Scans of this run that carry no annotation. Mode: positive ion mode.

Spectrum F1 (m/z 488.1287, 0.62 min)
Mass | intensity %
94.027 | 7
112.037 | 31
139.041 | 7
140.069 | 2
166.051 | 2
188.032 | 12
204.063 | 100
205.070 | 13
229.062 | 3
247.071 | 6
259.068 | 33
260.075 | 6
277.079 | 77
278.086 | 9

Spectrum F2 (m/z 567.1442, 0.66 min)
Mass | intensity %
127.040 | 10
138.057 | 34
139.041 | 34
166.050 | 96
167.055 | 10
194.048 | 9
219.019 | 9
230.085 | 9
244.005 | 11
258.079 | 13
261.031 | 9
263.009 | 9
355.100 | 100
356.104 | 39

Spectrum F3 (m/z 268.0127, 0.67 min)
Mass | intensity %
116.966 | 19
130.982 | 53
155.002 | 33
173.012 | 63
175.028 | 15
180.014 | 20
186.991 | 37
196.992 | 15
201.007 | 34
205.002 | 22
219.018 | 58
237.032 | 15
244.997 | 71
263.007 | 100

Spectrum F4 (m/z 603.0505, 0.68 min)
Mass | intensity %
155.002 | 8
173.012 | 14
175.028 | 12
182.997 | 7
186.992 | 13
201.007 | 54
219.018 | 74
237.028 | 12
244.997 | 72
263.007 | 100
264.010 | 9
281.149 | 9
371.028 | 10
415.019 | 36

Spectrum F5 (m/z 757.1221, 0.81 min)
Mass | intensity %
226.006 | 38
238.006 | 21
240.022 | 40
244.017 | 24
247.991 | 23
256.013 | 55
258.033 | 22
265.997 | 45
268.018 | 24
280.013 | 100
298.023 | 57
338.024 | 24
457.022 | 43
475.038 | 25

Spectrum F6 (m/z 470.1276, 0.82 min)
Mass | intensity %
138.055 | 9
166.050 | 15
196.061 | 12
197.066 | 2
224.059 | 6
229.035 | 3
238.075 | 7
259.046 | 5
261.058 | 15
271.074 | 4
277.089 | 18
305.084 | 100
306.087 | 14
470.127 | 46

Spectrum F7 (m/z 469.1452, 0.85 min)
Mass | intensity %
138.057 | 14
152.073 | 9
166.050 | 36
196.060 | 44
224.056 | 13
238.071 | 27
259.046 | 13
259.073 | 9
271.072 | 11
277.089 | 24
305.084 | 100
327.061 | 11
359.088 | 13
405.094 | 10

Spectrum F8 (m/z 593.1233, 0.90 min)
Mass | intensity %
140.069 | 2
158.023 | 2
161.022 | 1
169.049 | 2
185.042 | 71
186.048 | 4
202.013 | 2
203.053 | 22
231.048 | 42
232.054 | 3
365.079 | 2
382.075 | 100
383.089 | 19
384.083 | 2

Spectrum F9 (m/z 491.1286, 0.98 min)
Mass | intensity %
160.038 | 6
161.021 | 46
162.025 | 6
163.040 | 11
192.065 | 18
194.006 | 5
222.993 | 5
329.084 | 30
330.094 | 35
340.082 | 6
386.086 | 5
403.117 | 7
418.111 | 100
419.122 | 19

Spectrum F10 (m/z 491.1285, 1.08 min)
Mass | intensity %
160.039 | 16
161.021 | 42
163.041 | 17
192.066 | 13
329.089 | 16
330.094 | 38
340.080 | 44
368.079 | 7
375.687 | 4
386.091 | 18
418.111 | 100
419.123 | 18
455.111 | 6
491.129 | 22

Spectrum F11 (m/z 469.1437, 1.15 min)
Mass | intensity %
110.060 | 18
138.055 | 88
140.068 | 100
152.071 | 19
166.050 | 49
203.070 | 15
208.061 | 23
230.081 | 19
244.060 | 10
258.076 | 38
276.091 | 15
290.102 | 19
314.065 | 14
346.092 | 13

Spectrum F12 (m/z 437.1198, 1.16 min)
Mass | intensity %
110.061 | 15
138.055 | 39
139.039 | 14
149.026 | 9
152.073 | 6
163.041 | 7
166.050 | 100
167.056 | 9
175.078 | 7
203.070 | 10
208.063 | 8
230.085 | 7
258.076 | 21
276.091 | 8

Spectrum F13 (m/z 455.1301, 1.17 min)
Mass | intensity %
110.061 | 6
138.055 | 53
139.041 | 7
140.072 | 6
152.036 | 6
166.050 | 38
196.061 | 10
203.074 | 7
208.063 | 8
237.007 | 8
258.081 | 8
276.090 | 7
294.094 | 100
295.103 | 7

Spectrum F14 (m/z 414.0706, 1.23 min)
Mass | intensity %
122.027 | 100
140.070 | 23
184.029 | 8
194.014 | 10
219.021 | 31
224.027 | 33
237.028 | 44
242.034 | 75
244.133 | 27
310.065 | 26
328.073 | 10
350.063 | 9
368.065 | 62
386.082 | 14

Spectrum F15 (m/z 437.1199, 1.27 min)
Mass | intensity %
110.060 | 11
111.044 | 4
138.055 | 40
139.039 | 18
140.070 | 10
149.025 | 9
166.050 | 100
167.053 | 12
194.047 | 6
203.073 | 10
208.064 | 6
244.063 | 4
258.080 | 11
276.090 | 7

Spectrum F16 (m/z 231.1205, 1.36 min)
Mass | intensity %
84.960 | 16
86.097 | 3
125.097 | 3
158.929 | 5
173.022 | 3
174.130 | 7
176.939 | 12
186.115 | 3
191.032 | 11
194.952 | 3
204.933 | 13
208.959 | 11
222.947 | 6
231.120 | 100

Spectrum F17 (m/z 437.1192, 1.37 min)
Mass | intensity %
110.060 | 15
122.061 | 6
138.055 | 42
139.039 | 15
140.068 | 11
149.025 | 6
152.071 | 3
166.050 | 100
167.055 | 11
194.047 | 5
203.073 | 7
230.084 | 5
258.080 | 6
276.091 | 6

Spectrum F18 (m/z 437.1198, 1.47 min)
Mass | intensity %
110.060 | 17
111.045 | 4
122.062 | 4
123.045 | 4
138.055 | 44
139.041 | 14
149.025 | 4
166.050 | 100
167.053 | 9
194.048 | 6
208.064 | 4
226.075 | 4
258.080 | 4
276.091 | 4

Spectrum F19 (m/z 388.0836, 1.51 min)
Mass | intensity %
86.097 | 1
110.061 | 2
117.034 | 1
135.044 | 4
138.055 | 9
145.028 | 6
163.039 | 100
164.043 | 13
166.050 | 13
180.032 | 3
210.042 | 2

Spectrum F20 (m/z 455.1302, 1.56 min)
Mass | intensity %
138.055 | 100
139.041 | 15
163.039 | 48
166.050 | 73
175.078 | 18
203.071 | 24
208.061 | 17
230.081 | 25
237.007 | 68
255.017 | 69
258.076 | 43
273.029 | 49
276.085 | 19
290.107 | 19

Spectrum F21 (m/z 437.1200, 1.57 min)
Mass | intensity %
86.097 | 7
110.060 | 14
123.046 | 5
138.055 | 51
139.041 | 20
149.024 | 10
163.039 | 17
166.050 | 100
167.056 | 9
194.048 | 5
203.073 | 7
230.082 | 9
258.081 | 9
276.092 | 8

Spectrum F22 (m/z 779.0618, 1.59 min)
Mass | intensity %
131.003 | 9
150.993 | 11
158.999 | 12
163.039 | 100
177.009 | 14
218.997 | 18
237.007 | 90
238.014 | 10
255.018 | 34
264.990 | 15
273.032 | 14
293.038 | 10
409.017 | 10
454.999 | 42

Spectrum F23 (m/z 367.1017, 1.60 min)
Mass | intensity %
110.061 | 2
138.057 | 11
144.103 | 2
161.026 | 1
163.042 | 8
164.072 | 2
166.050 | 15
179.036 | 3
182.083 | 3
185.044 | 2
205.050 | 2
237.042 | 2
335.128 | 1
367.100 | 100

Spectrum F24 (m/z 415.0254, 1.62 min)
Mass | intensity %
85.029 | 11
109.030 | 7
119.009 | 14
127.039 | 12
132.987 | 41
135.046 | 10
138.057 | 8
140.071 | 10
145.030 | 9
163.039 | 100
164.045 | 11
168.032 | 7
201.126 | 11
234.986 | 13

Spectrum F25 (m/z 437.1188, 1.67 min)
Mass | intensity %
110.060 | 14
138.055 | 50
139.039 | 35
158.974 | 29
166.050 | 100
209.985 | 19
216.979 | 18
219.969 | 16
234.990 | 61
237.980 | 22
249.979 | 14
261.979 | 27
279.990 | 19
348.988 | 14

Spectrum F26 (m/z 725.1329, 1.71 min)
Mass | intensity %
147.044 | 17
163.039 | 100
210.007 | 16
224.023 | 11
231.996 | 12
240.018 | 34
250.002 | 19
264.018 | 10
385.034 | 13
403.045 | 9
425.030 | 35
443.040 | 43
485.050 | 12
545.073 | 15

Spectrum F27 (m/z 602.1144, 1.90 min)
Mass | intensity %
131.002 | 5
147.044 | 44
148.048 | 8
150.991 | 6
158.997 | 5
160.037 | 7
169.026 | 15
177.007 | 7
231.011 | 29
248.053 | 100
249.056 | 12
264.986 | 7
377.048 | 15
454.999 | 8

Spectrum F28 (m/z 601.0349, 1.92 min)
Mass | intensity %
131.002 | 14
147.044 | 100
149.012 | 11
150.991 | 18
158.997 | 14
177.007 | 17
178.050 | 14
231.011 | 11
239.024 | 19
248.053 | 37
264.986 | 23
282.997 | 10
436.988 | 12
454.998 | 31

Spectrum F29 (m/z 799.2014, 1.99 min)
Mass | intensity %
169.047 | 3
185.042 | 85
186.046 | 7
191.055 | 15
203.053 | 18
209.985 | 4
231.048 | 51
232.051 | 5
246.037 | 3
266.982 | 3
396.090 | 16
409.098 | 3
426.101 | 100
427.104 | 20

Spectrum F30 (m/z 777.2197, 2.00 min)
Mass | intensity %
123.044 | 5
137.047 | 5
153.054 | 6
166.050 | 89
167.053 | 8
181.037 | 12
194.045 | 100
195.048 | 11
196.060 | 60
197.064 | 6
212.055 | 38
224.055 | 96
225.059 | 12
242.066 | 21

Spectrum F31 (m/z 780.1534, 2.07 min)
Mass | intensity %
138.056 | 9
145.030 | 17
166.052 | 23
177.055 | 41
185.042 | 100
194.047 | 14
196.064 | 16
199.038 | 15
203.056 | 9
224.059 | 20
231.048 | 81
242.070 | 9
396.091 | 88
397.101 | 18

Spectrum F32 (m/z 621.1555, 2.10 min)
Mass | intensity %
147.044 | 27
150.057 | 9
177.057 | 11
185.042 | 100
203.053 | 14
231.048 | 65
270.033 | 9
282.033 | 11
287.055 | 74
288.061 | 13
396.091 | 71
397.094 | 19
427.052 | 9
445.063 | 9

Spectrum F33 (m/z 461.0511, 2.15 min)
Mass | intensity %
84.960 | 100
102.970 | 21
166.050 | 29
194.013 | 26
209.000 | 21
212.023 | 24
224.023 | 86
228.018 | 18
240.018 | 62
242.034 | 47
258.028 | 52
268.012 | 20
277.997 | 83
296.007 | 57

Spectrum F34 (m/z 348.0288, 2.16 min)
Mass | intensity %
151.979 | 15
181.990 | 39
209.985 | 100
210.988 | 11
212.001 | 17
212.985 | 12
221.985 | 20
225.980 | 10
237.980 | 24
239.996 | 41
255.990 | 43
265.974 | 37
307.001 | 20
325.012 | 10

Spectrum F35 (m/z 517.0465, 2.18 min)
Mass | intensity %
136.040 | 100
165.042 | 69
195.972 | 40
209.985 | 55
213.984 | 20
224.976 | 66
235.964 | 19
240.967 | 29
242.982 | 19
249.979 | 22
266.982 | 74
271.060 | 44
272.993 | 27
345.080 | 21

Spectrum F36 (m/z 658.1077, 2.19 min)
Mass | intensity %
198.038 | 34
199.043 | 11
226.032 | 8
254.029 | 37
317.076 | 30
329.076 | 22
373.069 | 25
391.081 | 27
392.082 | 8
447.070 | 63
448.070 | 8
465.073 | 100
466.083 | 37
556.285 | 14

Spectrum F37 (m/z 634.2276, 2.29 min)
Mass | intensity %
93.034 | 10
106.041 | 7
121.065 | 13
125.060 | 5
149.060 | 35
153.091 | 13
177.055 | 31
178.058 | 4
181.086 | 28
198.053 | 10
209.081 | 100
210.085 | 14
216.064 | 27
314.171 | 4

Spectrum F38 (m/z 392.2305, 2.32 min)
Mass | intensity %
86.096 | 1
136.062 | 11
149.024 | 25
150.027 | 4
166.049 | 1
167.034 | 2
239.089 | 7
240.092 | 1
360.203 | 100
361.206 | 24
362.209 | 3
392.230 | 16

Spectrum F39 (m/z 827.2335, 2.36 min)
Mass | intensity %
96.018 | 13
113.021 | 17
127.037 | 13
141.052 | 13
157.047 | 17
169.047 | 25
185.042 | 37
230.042 | 14
231.048 | 30
246.037 | 28
379.087 | 36
409.098 | 100
410.103 | 29
440.116 | 27

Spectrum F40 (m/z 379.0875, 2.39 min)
Mass | intensity %
83.011 | 17
95.010 | 48
96.018 | 47
97.026 | 59
113.021 | 54
125.021 | 35
127.037 | 41
128.045 | 13
139.037 | 13
141.052 | 56
152.057 | 13
157.048 | 44
169.047 | 100
379.087 | 21

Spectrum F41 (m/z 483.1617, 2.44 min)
Mass | intensity %
138.055 | 40
166.050 | 54
196.061 | 59
203.070 | 36
209.084 | 30
210.084 | 27
224.059 | 29
230.081 | 45
238.071 | 36
258.076 | 100
259.080 | 26
290.102 | 54
327.062 | 22
405.093 | 21

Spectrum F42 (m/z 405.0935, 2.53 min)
Mass | intensity %
85.029 | 4
86.097 | 3
102.093 | 7
110.061 | 7
111.044 | 16
138.055 | 24
139.039 | 100
140.044 | 7
154.050 | 18
166.050 | 73
167.056 | 7
193.064 | 2
194.047 | 6
240.054 | 2

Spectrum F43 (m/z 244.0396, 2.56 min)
Mass | intensity %
86.097 | 3
149.097 | 1
152.003 | 2
161.989 | 3
163.114 | 1
170.015 | 2
179.997 | 23
181.002 | 2
197.982 | 3
198.008 | 100
199.011 | 9
216.018 | 18
221.024 | 3

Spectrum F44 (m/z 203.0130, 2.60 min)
Mass | intensity %
84.960 | 8
116.967 | 3
118.025 | 8
126.068 | 4
127.029 | 19
139.982 | 23
141.026 | 52
147.045 | 2
150.031 | 100
159.037 | 6
162.008 | 6
163.002 | 2
179.999 | 2
198.008 | 8

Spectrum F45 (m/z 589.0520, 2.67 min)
Mass | intensity %
98.976 | 4
303.050 | 5
341.003 | 4
359.008 | 15
377.018 | 100
378.022 | 21
395.029 | 22
396.033 | 5
419.027 | 5
485.046 | 3
503.050 | 21
504.055 | 6
521.061 | 5
527.049 | 9

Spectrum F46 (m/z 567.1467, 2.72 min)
Mass | intensity %
95.049 | 2
97.029 | 2
110.060 | 11
122.060 | 4
123.044 | 3
127.039 | 4
138.055 | 33
139.059 | 3
154.050 | 2
166.050 | 100
167.054 | 9
194.045 | 23
195.048 | 3
447.347 | 2

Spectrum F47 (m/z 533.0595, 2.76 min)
Mass | intensity %
287.055 | 12
325.009 | 4
343.013 | 16
360.981 | 4
361.023 | 100
362.027 | 18
379.034 | 17
380.044 | 4
403.041 | 5
429.056 | 4
431.188 | 8
487.055 | 29
488.059 | 10
505.066 | 5

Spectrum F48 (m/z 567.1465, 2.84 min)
Mass | intensity %
95.050 | 2
110.061 | 8
122.061 | 3
127.040 | 7
138.055 | 22
145.051 | 2
166.050 | 100
167.055 | 10
194.045 | 27
195.050 | 2
313.084 | 2
345.112 | 2
447.357 | 2
551.125 | 2

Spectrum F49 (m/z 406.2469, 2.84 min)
Mass | intensity %
81.071 | 1
91.055 | 1
95.086 | 1
136.062 | 22
147.118 | 2
177.057 | 1
178.051 | 1
229.147 | 2
361.023 | 9
362.030 | 1
374.176 | 4
374.219 | 69
375.222 | 19
406.246 | 100

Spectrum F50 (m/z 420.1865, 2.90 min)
Mass | intensity %
107.050 | 5
121.066 | 15
136.063 | 5
185.135 | 11
203.145 | 6
213.131 | 11
224.058 | 5
231.138 | 22
249.125 | 5
249.149 | 100
250.152 | 19
331.033 | 13
367.145 | 5
375.009 | 11

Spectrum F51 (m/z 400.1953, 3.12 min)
Mass | intensity %
85.102 | 2
111.045 | 3
118.051 | 2
129.056 | 2
140.068 | 20
165.066 | 11
172.136 | 3
232.932 | 5
235.144 | 19
238.184 | 3
265.115 | 6
265.141 | 100
266.144 | 14
369.190 | 3

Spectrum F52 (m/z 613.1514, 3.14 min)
Mass | intensity %
147.046 | 29
166.052 | 10
230.117 | 18
287.058 | 10
301.116 | 83
329.069 | 14
335.056 | 14
347.059 | 29
365.067 | 9
449.089 | 20
467.096 | 58
468.104 | 22
492.731 | 8
613.153 | 100

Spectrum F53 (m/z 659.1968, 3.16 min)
Mass | intensity %
121.066 | 1
149.061 | 1
153.020 | 2
177.057 | 1
209.081 | 6
315.049 | 6
316.062 | 4
329.066 | 11
330.074 | 3
331.043 | 4
331.081 | 100
332.085 | 24
497.148 | 25
498.149 | 8

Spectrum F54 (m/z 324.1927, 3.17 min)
Mass | intensity %
107.086 | 2
121.066 | 2
138.057 | 5
166.050 | 92
167.053 | 10
220.136 | 2
248.132 | 5
263.127 | 4
279.133 | 27
289.149 | 5
306.135 | 5
306.167 | 100
307.170 | 20
308.151 | 4

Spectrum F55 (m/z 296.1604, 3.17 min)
Mass | intensity %
84.960 | 6
138.055 | 6
166.050 | 100
167.053 | 11
176.939 | 8
204.933 | 11
214.921 | 5
220.134 | 5
222.944 | 6
232.928 | 45
238.144 | 10
250.938 | 28
279.133 | 14
279.206 | 6

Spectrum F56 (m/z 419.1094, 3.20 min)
Mass | intensity %
90.977 | 3
95.050 | 4
110.060 | 16
111.044 | 12
123.045 | 3
138.055 | 51
139.039 | 80
140.045 | 9
150.057 | 9
166.050 | 100
167.054 | 10
193.063 | 6
194.044 | 11
208.064 | 7

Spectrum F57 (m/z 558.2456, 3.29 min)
Mass | intensity %
140.070 | 7
166.052 | 7
231.149 | 100
232.153 | 17
263.139 | 35
264.145 | 4
283.064 | 8
309.042 | 4
309.091 | 9
393.202 | 73
394.205 | 21
395.076 | 19
413.087 | 12
414.095 | 4

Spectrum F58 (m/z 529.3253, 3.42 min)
Mass | intensity %
85.029 | 3
140.070 | 14
147.045 | 3
172.946 | 3
232.919 | 3
276.157 | 100
277.165 | 18
397.137 | 3

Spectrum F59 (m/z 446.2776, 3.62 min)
Mass | intensity %
81.070 | 2
95.086 | 1
105.070 | 1
107.085 | 1
123.055 | 10
136.062 | 100
137.066 | 5
446.277 | 31

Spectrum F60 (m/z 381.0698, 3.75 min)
Mass | intensity %
81.071 | 4
124.075 | 2
163.113 | 2
175.041 | 2
188.033 | 3
216.027 | 100
217.033 | 9
256.185 | 3
277.109 | 2
333.139 | 4
353.079 | 2
358.991 | 7
363.218 | 4
381.070 | 37

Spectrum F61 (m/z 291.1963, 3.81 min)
Mass | intensity %
81.034 | 24
81.070 | 52
95.049 | 25
95.086 | 24
105.070 | 32
107.086 | 32
119.086 | 28
123.117 | 23
147.117 | 26
175.112 | 28
193.123 | 100
225.149 | 88
273.185 | 41
291.200 | 62

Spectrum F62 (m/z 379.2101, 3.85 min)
Mass | intensity %
81.070 | 6
93.071 | 4
107.087 | 3
121.102 | 3
140.107 | 6
149.135 | 4
169.028 | 2
254.138 | 4
254.175 | 100
255.179 | 8
269.175 | 10
291.197 | 3
325.097 | 3
379.209 | 64

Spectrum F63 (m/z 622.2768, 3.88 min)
Mass | intensity %
184.076 | 6
221.057 | 10
251.065 | 5
278.075 | 16
287.059 | 8
288.063 | 7
349.181 | 26
350.189 | 6
475.224 | 11
493.234 | 67
494.236 | 21
577.265 | 8
604.276 | 6
622.277 | 100

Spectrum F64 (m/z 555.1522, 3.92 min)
Mass | intensity %
145.031 | 22
169.052 | 11
177.055 | 100
181.052 | 14
208.075 | 8
284.068 | 27
299.055 | 52
312.068 | 15
315.055 | 12
329.066 | 35
330.077 | 17
331.081 | 67
332.092 | 12
555.152 | 59

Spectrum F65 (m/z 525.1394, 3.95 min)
Mass | intensity %
102.092 | 52
147.046 | 12
151.039 | 27
153.020 | 16
178.065 | 14
284.068 | 37
299.055 | 55
300.064 | 11
315.050 | 23
329.066 | 73
330.072 | 33
331.081 | 100
332.090 | 17
525.140 | 75

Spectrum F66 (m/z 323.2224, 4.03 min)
Mass | intensity %
81.070 | 72
93.070 | 88
95.086 | 83
105.070 | 49
107.086 | 51
119.086 | 60
121.101 | 72
131.087 | 51
133.103 | 56
135.080 | 52
273.184 | 100
291.194 | 54
305.211 | 100
323.227 | 52

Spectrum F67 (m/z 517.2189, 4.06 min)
Mass | intensity %
117.071 | 2
134.983 | 5
137.060 | 8
147.046 | 2
184.076 | 2
269.110 | 2
277.183 | 2
349.200 | 11
350.204 | 2
405.177 | 4
405.225 | 100
406.229 | 26
407.239 | 2
517.217 | 23

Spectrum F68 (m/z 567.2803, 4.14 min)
Mass | intensity %
119.050 | 2
140.070 | 1
147.044 | 7
179.073 | 4
184.075 | 1
259.082 | 1
270.055 | 2
315.049 | 11
316.064 | 4
328.253 | 1
331.081 | 100
351.257 | 2
469.210 | 1
567.278 | 54

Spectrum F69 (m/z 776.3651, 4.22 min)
Mass | intensity %
97.030 | 23
130.052 | 39
164.073 | 16
184.076 | 18
208.061 | 100
226.076 | 18
238.071 | 69
256.081 | 29
274.092 | 35
275.205 | 23
296.172 | 23
398.195 | 17
467.258 | 80
468.263 | 28

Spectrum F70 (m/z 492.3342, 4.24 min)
Mass | intensity %
81.071 | 8
93.071 | 7
121.065 | 100
122.070 | 12
136.062 | 20
179.145 | 7
184.136 | 9
216.160 | 25
318.211 | 3
322.279 | 8
336.217 | 91
337.220 | 19
351.260 | 8
474.332 | 9

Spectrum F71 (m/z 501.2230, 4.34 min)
Mass | intensity %
81.071 | 4
109.102 | 2
124.113 | 5
125.098 | 4
134.982 | 19
140.070 | 2
293.215 | 2
316.198 | 5
333.210 | 5
389.231 | 100
390.234 | 29
391.242 | 2
407.246 | 2
501.222 | 37

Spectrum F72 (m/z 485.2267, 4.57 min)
Mass | intensity %
81.071 | 4
90.978 | 2
95.086 | 5
105.071 | 4
134.982 | 16
163.113 | 4
179.145 | 7
317.214 | 4
342.204 | 9
373.235 | 100
374.239 | 32
391.252 | 5
469.232 | 9
485.227 | 25

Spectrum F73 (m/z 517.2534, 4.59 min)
Mass | intensity %
81.070 | 3
83.085 | 2
95.085 | 2
134.982 | 10
140.068 | 2
209.018 | 3
349.235 | 8
398.195 | 3
405.261 | 100
406.264 | 32
407.267 | 3
423.270 | 5
430.219 | 4
517.253 | 31

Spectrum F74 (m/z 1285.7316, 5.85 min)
Mass | intensity %
459.216 | 4
485.233 | 4
503.244 | 3
535.272 | 3
545.255 | 72
546.258 | 27
547.262 | 3
573.250 | 17
574.253 | 6
605.276 | 46
606.280 | 19
623.287 | 100
624.290 | 39
625.292 | 4

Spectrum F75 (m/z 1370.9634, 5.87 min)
Mass | intensity %
383.140 | 16
439.203 | 43
440.208 | 16
495.266 | 100
496.269 | 48
497.272 | 10
551.328 | 58
552.332 | 29
607.392 | 46
608.395 | 32
609.401 | 9
663.454 | 66
664.458 | 43
665.462 | 10

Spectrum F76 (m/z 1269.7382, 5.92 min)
Mass | intensity %
460.224 | 2
461.233 | 3
547.270 | 21
548.273 | 8
607.292 | 100
608.295 | 39
609.297 | 4

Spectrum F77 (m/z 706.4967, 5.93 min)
Mass | intensity %
327.078 | 14
383.141 | 37
384.144 | 7
439.203 | 62
440.207 | 15
495.266 | 100
496.269 | 27
551.329 | 47
552.332 | 15
576.507 | 4
607.391 | 46
608.395 | 17
663.454 | 30
664.458 | 12

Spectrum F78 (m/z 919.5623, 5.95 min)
Mass | intensity %
521.217 | 27
547.244 | 16
551.267 | 62
552.268 | 36
563.231 | 19
565.243 | 42
566.260 | 15
595.258 | 22
609.234 | 36
622.274 | 20
623.260 | 17
640.260 | 30
641.262 | 100
642.265 | 36

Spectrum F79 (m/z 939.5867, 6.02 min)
Mass | intensity %
219.178 | 17
404.215 | 9
422.225 | 5
497.181 | 17
498.184 | 11
556.196 | 100
557.197 | 52
558.196 | 15
569.216 | 7
629.226 | 86
630.228 | 49
631.227 | 17
661.266 | 6
939.596 | 65

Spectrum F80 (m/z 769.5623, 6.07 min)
Mass | intensity %
195.003 | 10
242.154 | 18
260.164 | 27
270.149 | 19
288.159 | 39
289.166 | 9
306.169 | 34
316.154 | 19
334.165 | 100
335.168 | 19
352.176 | 77
353.180 | 16
408.238 | 34
409.241 | 9

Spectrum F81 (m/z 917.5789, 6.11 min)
Mass | intensity %
503.245 | 34
565.244 | 27
571.257 | 23
579.261 | 50
580.263 | 23
581.240 | 100
599.251 | 61
621.272 | 80
622.274 | 37
639.282 | 73
640.285 | 33
859.541 | 48
877.544 | 19
917.578 | 28

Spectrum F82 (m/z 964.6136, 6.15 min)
Mass | intensity %
253.175 | 7
511.235 | 9
539.228 | 8
571.255 | 24
581.240 | 100
582.243 | 41
599.251 | 70
600.253 | 27
641.273 | 6
859.537 | 36
860.542 | 25
877.546 | 26
878.549 | 16
964.622 | 7

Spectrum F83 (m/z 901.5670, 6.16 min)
Mass | intensity %
531.239 | 46
532.242 | 20
545.218 | 53
546.221 | 22
559.234 | 19
563.269 | 41
564.271 | 16
573.213 | 16
591.261 | 100
592.264 | 43
605.240 | 86
606.243 | 40
623.276 | 39
624.277 | 17

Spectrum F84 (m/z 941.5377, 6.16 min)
Mass | intensity %
527.205 | 100
528.208 | 35
556.194 | 14
557.197 | 34
558.197 | 30
559.232 | 15
581.239 | 34
582.243 | 12
630.227 | 21
631.224 | 30
632.228 | 10
663.246 | 8
881.527 | 10
941.536 | 10

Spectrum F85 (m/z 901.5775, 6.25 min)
Mass | intensity %
485.234 | 18
503.245 | 13
515.244 | 21
531.239 | 65
532.242 | 25
545.217 | 24
559.234 | 27
563.266 | 48
564.270 | 20
591.260 | 100
592.264 | 46
605.240 | 36
606.243 | 15
623.286 | 29

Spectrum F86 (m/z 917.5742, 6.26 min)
Mass | intensity %
465.228 | 26
503.245 | 73
504.249 | 33
565.245 | 70
566.248 | 33
579.260 | 82
580.265 | 37
581.238 | 54
599.250 | 25
607.255 | 27
639.281 | 100
640.287 | 49
859.539 | 31
917.576 | 56

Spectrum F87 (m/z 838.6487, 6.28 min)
Mass | intensity %
80.055 | 2
81.070 | 2
87.045 | 1
102.068 | 2
117.092 | 2
124.082 | 2
168.109 | 2
174.105 | 1
362.167 | 2
380.178 | 2
406.194 | 2
447.354 | 2
500.325 | 2
838.638 | 100

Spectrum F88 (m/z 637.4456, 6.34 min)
Mass | intensity %
107.087 | 4
133.063 | 3
220.147 | 13
261.146 | 100
262.149 | 22
262.257 | 11
301.177 | 80
302.185 | 11
310.314 | 12
329.215 | 20
330.217 | 5
527.381 | 4
570.636 | 3
637.444 | 81

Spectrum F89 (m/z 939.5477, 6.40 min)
Mass | intensity %
497.182 | 15
513.177 | 12
525.214 | 25
526.217 | 23
527.212 | 14
555.188 | 15
556.195 | 100
557.197 | 50
558.196 | 16
601.230 | 73
602.233 | 67
603.232 | 35
629.225 | 71
630.227 | 41

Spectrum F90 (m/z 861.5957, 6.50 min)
Mass | intensity %
449.197 | 28
463.213 | 32
464.217 | 23
475.214 | 22
535.233 | 42
536.240 | 40
551.266 | 18
552.282 | 16
568.278 | 13
582.284 | 33
583.292 | 100
584.297 | 40
635.478 | 14
861.590 | 66

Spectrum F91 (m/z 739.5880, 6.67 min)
Mass | intensity %
174.128 | 6
216.139 | 16
217.126 | 6
234.149 | 13
244.133 | 25
262.143 | 18
272.128 | 5
280.155 | 11
290.139 | 17
308.149 | 100
309.152 | 18
326.159 | 15
551.502 | 12
552.508 | 7

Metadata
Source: Zea mays
Instrument: Q-Exactive
Preparation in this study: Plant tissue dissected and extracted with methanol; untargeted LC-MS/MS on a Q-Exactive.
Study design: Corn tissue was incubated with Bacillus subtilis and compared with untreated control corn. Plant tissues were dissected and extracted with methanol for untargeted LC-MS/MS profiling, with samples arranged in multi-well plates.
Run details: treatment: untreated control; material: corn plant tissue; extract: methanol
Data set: Corn-Bacillus Interaction V
Keywords: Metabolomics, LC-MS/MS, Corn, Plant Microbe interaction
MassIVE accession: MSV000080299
